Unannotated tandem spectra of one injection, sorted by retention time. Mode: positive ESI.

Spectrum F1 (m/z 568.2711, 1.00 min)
<peaks>
286.123/100
155.049/68
127.049/53
189.059/53
568.273/53
283.123/21
343.148/21
287.125/18
380.183/17
226.096/15
229.096/13
208.082/9
212.079/9
70.014/9
352.185/8
255.126/7
268.110/7
169.066/7
511.248/7
238.096/6
244.109/6
414.188/5
</peaks>

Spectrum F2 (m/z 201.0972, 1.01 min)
<peaks>
98.931/100
116.946/75
134.960/67
152.974/45
86.050/33
160.971/9
118.981/7
125.033/7
153.067/7
71.901/6
136.025/5
148.928/5
173.100/5
</peaks>

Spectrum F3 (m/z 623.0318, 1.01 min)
<peaks>
623.032/100
540.003/75
477.984/28
558.014/27
475.987/15
455.982/13
393.960/13
413.968/11
541.006/10
415.964/10
331.940/7
286.122/7
351.947/6
457.975/5
155.049/4
289.924/4
127.049/4
329.944/3
204.949/3
</peaks>

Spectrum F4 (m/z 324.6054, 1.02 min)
<peaks>
296.092/100
273.087/73
305.099/53
195.087/31
264.082/21
301.036/21
86.012/18
283.042/17
186.900/16
260.080/15
127.050/14
155.048/13
323.086/12
282.092/12
287.086/11
197.067/11
297.093/10
265.083/10
70.015/10
247.096/10
238.096/9
283.090/9
</peaks>

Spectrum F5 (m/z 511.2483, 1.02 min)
<peaks>
229.095/100
155.049/66
127.049/44
511.252/31
286.123/18
226.096/17
283.122/17
132.028/16
255.123/14
230.100/13
136.025/13
70.013/11
267.058/11
208.082/9
380.181/9
212.078/7
454.225/6
156.050/6
272.154/5
167.053/5
198.095/5
268.086/5
</peaks>

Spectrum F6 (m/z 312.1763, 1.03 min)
<peaks>
213.098/100
149.025/39
116.031/29
70.014/27
214.101/17
194.972/16
104.991/12
212.985/11
110.029/9
98.016/8
176.959/8
134.959/7
116.946/7
84.033/6
98.931/6
210.945/6
197.102/6
152.974/6
169.103/5
126.016/5
129.065/5
148.939/5
</peaks>

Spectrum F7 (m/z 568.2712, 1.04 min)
<peaks>
286.123/100
155.049/60
189.059/47
127.049/45
568.271/42
343.147/24
283.123/20
380.183/17
287.126/15
226.095/11
208.082/10
229.095/8
255.125/7
70.014/7
352.188/7
212.079/7
511.249/6
244.108/6
156.052/6
414.191/5
268.111/5
190.062/5
</peaks>

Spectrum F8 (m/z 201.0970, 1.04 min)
<peaks>
98.931/100
116.946/74
134.960/65
152.974/41
86.050/32
160.969/12
128.068/10
71.901/9
118.980/7
136.026/6
185.965/5
153.067/5
78.971/5
138.955/4
</peaks>

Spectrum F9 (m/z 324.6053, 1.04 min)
<peaks>
296.092/100
273.088/45
260.080/17
305.097/17
283.041/13
195.086/11
301.054/11
186.899/11
323.089/11
86.013/10
264.085/10
311.087/8
134.959/7
127.048/7
238.097/7
132.027/7
282.096/7
283.090/6
235.069/6
287.089/6
270.054/5
249.066/5
</peaks>

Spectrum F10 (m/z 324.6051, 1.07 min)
<peaks>
296.093/100
273.087/96
305.098/36
260.081/27
195.084/23
264.081/17
86.013/16
283.046/15
301.058/11
282.094/11
186.900/10
70.014/10
287.087/10
197.067/9
132.028/9
86.048/9
238.098/9
129.064/8
167.086/8
274.093/8
235.070/7
245.130/7
</peaks>

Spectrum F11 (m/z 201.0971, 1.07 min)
<peaks>
98.931/100
116.946/78
134.960/63
152.974/51
86.049/14
160.970/14
185.965/7
145.942/6
136.994/6
156.997/5
128.068/4
71.902/4
112.994/4
</peaks>

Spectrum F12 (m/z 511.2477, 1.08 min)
<peaks>
229.095/100
155.049/64
127.049/48
511.250/22
286.122/17
380.180/16
283.122/14
132.029/13
230.099/12
208.082/10
226.096/10
70.014/9
255.127/9
279.116/7
129.064/7
156.050/6
212.077/5
454.227/4
198.096/4
</peaks>

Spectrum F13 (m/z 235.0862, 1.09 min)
<peaks>
107.007/100
98.931/75
136.039/62
150.935/57
116.946/48
134.960/43
132.921/38
152.973/32
110.030/19
119.010/17
168.948/17
194.972/14
166.953/12
162.061/12
91.010/11
148.939/10
129.028/9
212.986/7
90.903/7
210.945/6
167.940/6
176.959/6
</peaks>

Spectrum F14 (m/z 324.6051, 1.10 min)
<peaks>
296.091/100
273.087/67
195.087/25
305.098/23
260.078/18
86.013/16
70.015/11
167.086/10
238.098/10
287.086/9
186.900/9
283.043/9
264.082/9
270.058/8
265.079/7
301.056/7
323.087/7
282.093/7
274.094/5
303.051/5
137.035/5
298.087/5
</peaks>

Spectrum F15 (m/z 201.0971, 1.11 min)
<peaks>
116.946/100
98.932/100
134.960/60
152.974/48
86.050/20
145.944/13
185.967/8
160.970/8
118.979/7
128.068/6
136.992/6
71.901/6
156.997/5
140.976/4
117.946/4
</peaks>

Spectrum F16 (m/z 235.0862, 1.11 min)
<peaks>
107.007/100
150.935/83
98.932/74
136.040/62
116.946/49
134.960/45
132.922/38
152.973/33
148.937/22
194.973/21
110.029/17
119.010/15
166.951/15
91.008/14
168.948/13
176.960/12
129.028/11
108.012/10
212.986/9
90.901/7
162.060/6
70.014/6
</peaks>

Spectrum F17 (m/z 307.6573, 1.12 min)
<peaks>
189.059/100
195.086/92
213.098/79
127.048/74
70.013/64
155.049/63
175.086/61
171.046/49
86.013/46
268.112/43
141.066/40
110.029/38
256.133/36
112.046/35
84.034/26
197.078/25
286.121/22
143.047/21
155.074/21
211.082/20
153.069/20
257.148/20
</peaks>

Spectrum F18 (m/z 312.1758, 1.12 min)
<peaks>
213.099/100
149.026/38
70.014/37
116.030/33
194.974/28
134.960/25
104.992/21
116.945/20
136.041/19
98.931/16
110.030/15
107.008/13
152.972/13
212.988/13
176.961/12
214.103/11
210.947/11
139.052/10
169.103/9
84.033/9
78.972/8
129.065/7
</peaks>

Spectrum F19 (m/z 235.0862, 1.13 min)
<peaks>
107.007/100
150.935/67
98.932/64
136.039/54
116.946/43
134.960/39
132.922/29
152.975/29
194.973/21
110.030/17
119.010/17
148.939/14
91.009/13
168.949/10
212.986/10
166.949/10
195.920/9
108.011/8
129.028/7
176.961/5
90.902/5
162.061/5
</peaks>

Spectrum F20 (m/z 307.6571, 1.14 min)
<peaks>
127.048/100
155.049/95
189.059/89
213.099/76
195.085/65
86.013/63
70.013/54
171.047/51
268.110/44
256.133/43
143.046/38
175.085/35
110.029/32
167.087/29
141.067/28
257.149/24
96.036/20
211.085/19
155.073/19
116.031/18
228.074/17
188.937/17
</peaks>

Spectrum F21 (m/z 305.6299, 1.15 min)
<peaks>
127.049/100
189.059/95
155.049/78
171.046/61
86.013/60
70.013/51
268.110/38
175.085/37
211.084/23
112.046/23
86.049/22
143.046/22
195.085/22
197.075/22
256.133/21
96.035/19
139.051/19
257.150/18
198.098/17
297.139/17
84.033/17
141.067/16
</peaks>

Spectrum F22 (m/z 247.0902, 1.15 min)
<peaks>
183.085/100
110.030/67
141.031/41
127.049/36
116.031/30
158.027/30
155.085/29
99.047/28
84.034/24
86.013/23
181.069/22
197.064/20
125.032/19
138.053/19
83.997/19
130.029/18
169.065/16
178.106/15
86.051/14
70.014/13
184.085/13
101.027/12
</peaks>

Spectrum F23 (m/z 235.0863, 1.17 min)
<peaks>
98.931/100
150.935/98
116.946/93
134.960/65
107.007/54
132.921/51
152.974/42
194.974/30
136.040/29
168.948/27
148.939/23
166.950/18
110.030/15
210.947/15
176.959/13
90.902/13
212.987/11
119.009/10
129.028/8
192.936/7
70.013/7
167.943/6
</peaks>

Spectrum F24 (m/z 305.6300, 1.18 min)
<peaks>
188.043/100
127.049/44
189.058/41
155.048/39
70.014/24
146.026/22
86.014/21
171.045/21
175.086/20
227.056/20
268.111/16
211.080/15
228.073/12
195.085/12
129.065/12
205.072/11
297.140/10
143.045/10
141.068/10
136.039/9
198.097/9
110.030/9
</peaks>

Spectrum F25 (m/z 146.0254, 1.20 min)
<peaks>
117.017/100
91.008/99
118.025/78
144.045/36
143.038/30
115.014/21
116.017/10
92.012/10
112.989/9
88.993/8
119.028/8
128.020/5
94.966/5
64.988/5
142.028/5
90.002/5
134.882/5
</peaks>

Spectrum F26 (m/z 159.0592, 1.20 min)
<peaks>
130.028/100
117.017/73
132.043/69
115.014/56
98.931/44
142.030/26
143.038/22
78.972/19
116.945/19
152.974/18
134.960/16
131.034/15
140.014/10
159.059/10
118.024/9
116.014/9
133.048/8
71.901/7
94.964/6
103.013/5
91.008/4
</peaks>

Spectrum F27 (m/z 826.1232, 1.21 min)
<peaks>
622.029/100
188.043/31
205.072/16
623.032/15
</peaks>

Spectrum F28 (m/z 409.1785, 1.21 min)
<peaks>
188.043/100
146.025/23
205.071/22
189.046/14
159.060/5
144.046/5
</peaks>

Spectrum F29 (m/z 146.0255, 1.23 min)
<peaks>
91.009/100
117.018/78
118.025/65
144.044/29
143.037/20
115.012/14
92.011/9
112.989/8
128.012/8
119.029/7
116.018/5
127.017/4
111.981/4
88.992/4
</peaks>

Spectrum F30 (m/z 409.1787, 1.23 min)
<peaks>
188.043/100
146.025/24
205.071/21
189.046/13
159.059/6
144.045/4
</peaks>

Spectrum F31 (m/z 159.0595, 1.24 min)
<peaks>
130.027/100
117.018/94
115.014/68
132.044/65
98.932/51
142.031/30
134.960/27
116.946/26
78.973/22
143.037/20
131.032/19
152.974/17
159.059/15
118.022/13
140.013/8
116.014/8
133.048/8
105.028/8
71.901/6
103.012/6
91.009/4
63.946/4
</peaks>

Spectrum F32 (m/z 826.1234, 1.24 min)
<peaks>
622.028/100
188.043/31
205.072/18
623.031/15
189.046/4
</peaks>

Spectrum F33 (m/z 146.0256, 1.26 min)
<peaks>
91.008/100
118.025/78
117.018/68
144.045/31
143.038/23
115.013/19
142.030/11
116.018/9
88.993/9
112.990/9
90.000/8
119.028/8
103.973/7
94.963/5
92.011/5
111.982/4
</peaks>

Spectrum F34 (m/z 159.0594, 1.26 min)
<peaks>
130.028/100
117.018/75
115.014/65
132.044/62
98.931/56
116.946/44
78.972/34
134.960/27
142.029/20
152.973/20
143.036/15
131.033/15
159.060/11
118.021/11
116.011/9
71.902/7
133.048/7
140.013/7
105.027/6
157.046/6
63.946/5
91.008/5
</peaks>

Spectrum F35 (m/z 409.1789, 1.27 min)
<peaks>
188.042/100
146.025/21
205.071/20
189.047/14
144.046/6
159.059/6
</peaks>

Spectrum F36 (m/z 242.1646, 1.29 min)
<peaks>
225.136/100
141.067/97
113.067/55
152.110/50
197.138/50
84.033/38
86.050/30
112.035/27
112.994/26
170.075/19
84.992/17
185.966/13
242.165/12
226.140/11
142.070/10
200.993/10
98.932/9
169.067/9
114.000/9
96.035/7
198.143/6
134.961/6
</peaks>

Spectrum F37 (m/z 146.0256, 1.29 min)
<peaks>
91.009/100
118.025/94
117.018/63
144.046/28
115.013/27
143.037/26
89.999/22
94.964/14
146.025/11
92.011/10
142.029/8
128.022/6
116.011/6
112.986/6
119.028/6
103.974/6
135.875/4
88.922/4
</peaks>

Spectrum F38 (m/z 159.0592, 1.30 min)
<peaks>
130.028/100
98.932/73
117.018/56
132.043/50
78.973/46
116.946/46
115.014/41
152.974/35
134.960/28
143.038/22
159.059/15
142.031/14
133.048/11
131.032/11
94.966/10
116.007/8
71.901/7
140.015/6
80.969/6
118.979/5
118.023/5
151.935/4
</peaks>

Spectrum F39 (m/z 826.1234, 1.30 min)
<peaks>
622.030/100
188.042/32
623.032/17
205.072/16
189.046/4
</peaks>

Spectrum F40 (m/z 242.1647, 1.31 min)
<peaks>
141.066/100
225.136/92
113.067/59
197.138/53
152.110/46
84.033/43
112.994/24
112.035/23
86.050/23
84.992/17
170.074/14
226.140/12
242.165/11
169.067/10
114.001/9
200.992/8
96.036/7
180.110/6
198.141/6
185.966/6
114.070/5
98.932/5
</peaks>

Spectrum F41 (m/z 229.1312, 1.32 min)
<peaks>
141.067/100
159.060/99
113.066/67
116.031/65
86.049/65
84.993/21
70.013/20
96.036/17
169.064/10
112.993/9
142.070/8
124.038/7
211.082/7
98.002/6
69.019/5
84.033/5
125.033/5
183.118/5
72.030/5
117.028/5
142.028/4
212.090/4
</peaks>

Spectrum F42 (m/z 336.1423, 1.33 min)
<peaks>
189.059/100
120.041/62
86.013/51
215.961/31
101.906/18
197.948/17
116.944/10
98.933/9
194.973/9
296.091/8
190.062/8
179.933/7
121.044/7
103.010/6
212.987/6
195.086/6
195.977/5
292.966/5
143.045/5
110.029/5
137.935/5
119.919/5
</peaks>

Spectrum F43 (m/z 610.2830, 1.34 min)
<peaks>
286.122/100
610.283/78
127.049/66
155.049/64
189.059/28
456.202/26
553.259/23
325.137/23
422.195/21
268.110/21
287.125/16
250.098/12
171.046/11
70.014/8
554.261/6
457.205/6
423.197/5
343.148/5
592.272/5
394.200/4
297.139/4
211.083/4
</peaks>

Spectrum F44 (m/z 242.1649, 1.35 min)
<peaks>
141.067/100
225.136/93
113.067/62
197.138/52
152.109/44
84.034/34
112.036/30
86.050/29
112.993/23
170.074/22
84.993/14
226.138/12
180.110/11
242.165/10
169.067/10
142.070/8
185.964/8
200.992/8
114.002/7
198.142/7
96.036/7
114.069/5
</peaks>

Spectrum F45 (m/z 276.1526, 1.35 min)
<peaks>
136.039/100
120.041/60
91.009/30
116.030/23
259.124/22
119.009/21
175.057/15
132.028/15
70.014/10
231.126/9
98.931/9
150.935/8
134.961/8
116.945/7
152.973/6
186.098/5
103.012/5
86.013/5
112.034/5
84.034/5
</peaks>

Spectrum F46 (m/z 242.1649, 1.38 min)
<peaks>
141.067/100
225.137/87
113.066/73
197.138/54
152.110/45
84.034/39
112.035/26
86.049/22
170.074/20
112.993/19
84.992/16
226.139/11
169.065/11
114.002/10
242.165/10
200.990/8
180.109/7
98.932/7
142.070/7
185.963/6
129.065/5
96.036/4
</peaks>

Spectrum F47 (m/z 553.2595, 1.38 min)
<peaks>
229.096/100
127.048/77
155.049/62
553.260/45
399.177/27
496.236/26
268.110/22
325.137/20
422.196/18
286.122/14
230.098/12
171.046/12
250.098/10
497.238/10
70.014/9
156.051/6
132.028/5
128.051/5
326.139/5
297.140/4
400.184/4
423.198/4
</peaks>

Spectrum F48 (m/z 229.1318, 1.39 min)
<peaks>
116.030/100
159.059/72
86.049/61
141.067/55
70.014/27
113.067/18
84.992/10
169.067/8
87.054/7
96.036/6
117.034/6
69.019/5
84.034/4
</peaks>

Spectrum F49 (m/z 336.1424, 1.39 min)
<peaks>
189.059/100
120.042/56
86.013/44
215.961/40
197.949/15
101.907/13
292.969/11
194.973/10
179.936/9
98.931/7
188.074/7
137.935/6
121.045/6
119.921/6
134.963/6
212.984/5
195.086/5
296.094/5
127.047/5
152.972/5
176.960/5
116.946/5
</peaks>

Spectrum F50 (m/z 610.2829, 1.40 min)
<peaks>
286.123/100
610.283/70
155.048/64
127.049/63
189.059/28
456.203/27
325.137/25
553.259/23
268.111/22
422.195/21
287.126/15
250.098/11
171.046/11
70.014/9
554.264/7
457.207/6
128.051/5
297.139/5
592.270/4
156.051/4
</peaks>

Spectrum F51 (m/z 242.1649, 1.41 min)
<peaks>
141.067/100
225.137/82
113.067/64
197.138/47
152.110/40
84.033/32
112.035/26
86.050/23
170.074/21
112.993/18
84.992/14
114.001/12
242.165/11
226.140/10
142.070/9
180.109/8
198.142/8
169.067/7
98.932/7
134.960/5
185.965/5
96.035/5
</peaks>

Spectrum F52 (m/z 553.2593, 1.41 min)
<peaks>
229.095/100
127.049/65
155.048/64
553.260/41
399.178/28
496.235/22
268.110/21
325.136/17
422.196/16
230.098/11
286.124/11
250.098/10
70.014/9
171.046/9
497.240/7
156.052/6
400.184/5
242.164/5
132.028/5
326.142/5
423.196/5
128.052/4
</peaks>

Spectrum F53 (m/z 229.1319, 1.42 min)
<peaks>
116.031/100
86.050/77
159.059/35
70.013/34
141.068/22
117.034/10
113.065/7
84.992/6
84.033/5
69.019/5
158.053/4
96.038/4
</peaks>

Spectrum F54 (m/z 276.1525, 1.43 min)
<peaks>
136.039/100
120.041/91
259.125/67
175.057/66
91.008/64
231.127/29
116.030/26
119.010/26
186.100/25
98.932/21
84.034/20
112.035/15
112.994/14
150.936/14
116.946/13
134.959/12
152.975/12
276.152/10
260.127/10
132.029/10
176.060/9
168.059/9
</peaks>

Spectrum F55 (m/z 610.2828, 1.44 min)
<peaks>
286.123/100
610.283/66
127.049/62
155.048/60
456.203/28
189.059/27
553.259/23
325.137/23
268.110/19
422.196/18
287.125/14
171.046/11
250.098/10
70.014/8
457.205/7
554.264/6
343.148/6
156.051/6
423.199/5
128.052/5
297.140/4
326.139/4
</peaks>

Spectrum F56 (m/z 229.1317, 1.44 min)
<peaks>
116.030/100
86.049/57
159.058/25
70.014/23
141.068/11
69.018/7
117.033/6
</peaks>

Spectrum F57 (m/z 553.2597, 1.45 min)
<peaks>
229.095/100
127.049/77
155.048/61
553.260/40
399.178/28
268.110/25
496.236/23
325.136/21
171.045/17
422.197/17
286.122/12
230.099/12
250.099/11
70.014/10
132.028/8
156.052/8
128.052/6
497.239/6
269.112/6
400.181/6
297.138/5
242.167/5
</peaks>

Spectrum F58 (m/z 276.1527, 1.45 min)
<peaks>
136.039/100
120.041/99
91.008/74
259.125/74
175.057/72
186.099/35
231.126/31
84.034/25
116.031/22
98.932/20
130.027/20
119.010/19
112.994/16
116.946/16
112.034/15
134.960/13
260.128/13
276.152/12
152.974/11
147.057/11
150.936/10
70.014/10
</peaks>

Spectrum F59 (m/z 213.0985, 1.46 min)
<peaks>
150.935/100
170.038/96
213.098/66
132.921/49
185.100/49
86.013/46
122.058/37
114.014/37
168.949/23
139.087/18
72.030/15
90.902/14
100.032/14
67.998/12
171.042/11
142.919/10
148.939/9
140.072/9
169.032/9
153.033/8
72.886/7
130.925/7
</peaks>

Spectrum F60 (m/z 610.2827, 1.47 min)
<peaks>
286.122/100
610.284/67
127.048/63
155.048/56
456.204/29
189.059/28
553.258/25
268.111/21
325.137/20
422.196/20
287.126/14
171.046/13
70.014/10
250.099/10
554.262/7
457.208/6
423.201/5
326.139/5
156.051/5
343.148/4
297.138/4
128.052/4
</peaks>

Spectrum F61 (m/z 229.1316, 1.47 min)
<peaks>
116.030/100
86.049/62
70.014/26
159.060/12
69.018/6
117.034/5
87.053/4
</peaks>

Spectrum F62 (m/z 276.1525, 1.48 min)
<peaks>
136.039/100
120.041/91
259.124/81
91.009/77
175.056/72
231.127/32
186.099/31
98.932/25
119.010/24
84.033/21
260.127/16
116.945/16
116.031/16
130.028/15
112.993/14
150.935/14
134.959/14
147.056/13
107.007/12
152.974/12
276.155/11
203.054/10
</peaks>

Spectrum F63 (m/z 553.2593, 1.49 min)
<peaks>
229.096/100
155.048/73
127.049/70
553.259/42
399.178/23
268.110/21
496.237/21
325.137/19
422.194/16
286.123/15
230.099/12
171.046/12
70.014/9
250.098/8
156.052/6
297.138/5
497.241/5
132.028/5
400.181/5
128.052/4
423.197/4
</peaks>

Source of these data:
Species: Xenorhabdus hominickii
MS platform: impact HD
Study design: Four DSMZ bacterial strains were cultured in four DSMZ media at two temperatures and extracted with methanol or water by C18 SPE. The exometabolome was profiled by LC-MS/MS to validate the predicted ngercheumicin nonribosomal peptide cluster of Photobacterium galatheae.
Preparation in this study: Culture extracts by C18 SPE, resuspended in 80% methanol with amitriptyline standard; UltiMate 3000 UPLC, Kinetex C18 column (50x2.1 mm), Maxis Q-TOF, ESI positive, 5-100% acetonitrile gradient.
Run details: setting: growth temperature 28 C; extract: methanol; strain: DSM 17903; medium: DSMZ medium 1
Study: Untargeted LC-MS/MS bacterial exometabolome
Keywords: Natural products
